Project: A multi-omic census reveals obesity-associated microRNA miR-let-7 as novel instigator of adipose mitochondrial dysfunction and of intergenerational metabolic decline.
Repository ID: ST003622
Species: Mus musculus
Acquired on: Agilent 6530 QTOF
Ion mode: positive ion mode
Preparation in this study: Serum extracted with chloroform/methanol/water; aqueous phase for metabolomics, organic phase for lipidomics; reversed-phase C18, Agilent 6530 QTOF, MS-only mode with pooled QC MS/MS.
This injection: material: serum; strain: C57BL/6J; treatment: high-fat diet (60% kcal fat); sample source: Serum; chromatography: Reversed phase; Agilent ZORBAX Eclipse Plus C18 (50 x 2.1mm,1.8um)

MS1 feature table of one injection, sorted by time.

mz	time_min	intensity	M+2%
228.267	9.01	3.7e3	-
501.165	9.01	1.0e3	-
195.122	9.01	7.9e2	-
466.532	9.01	7.5e2	-
408.363	9.02	2.1e3	-
364.339	9.02	1.9e3	-
340.353	9.02	1.8e3	-
448.348	9.02	6.8e2	-
332.329	9.02	6.8e2	-
457.336	9.02	2.4e3	-
369.292	9.02	2.0e3	-
145.079	9.02	2.0e3	-
158.963	9.02	1.3e3	-
147.077	9.02	9.5e2	-
391.285	9.03	1.4e3	-
242.924	9.03	1.1e3	-
298.343	9.03	7.0e2	-
327.379	9.04	3.3e3	-
405.298	9.04	1.5e3	-
340.358	9.04	1.9e3	-
406.199	9.05	1.8e3	-
352.336	9.05	1.0e3	-
435.331	9.05	9.1e2	-
998.697	9.05	7.2e2	-
271.152	9.05	6.9e2	-
443.305	9.07	1.2e3	-
100.184	9.07	7.5e2	-
997.684	9.07	1.3e3	-
257.301	9.07	1.1e3	-
1014.670	9.07	7.0e2	-
131.161	9.07	6.8e2	-
103.130	9.08	9.8e2	-
147.980	9.08	8.8e2	-
273.165	9.08	8.7e2	-
229.270	9.08	8.5e2	-
135.000	9.08	7.8e2	-
270.977	9.08	7.4e2	-
983.699	9.08	7.3e2	-
983.710	9.09	8.9e2	-
458.280	9.09	1.4e3	-
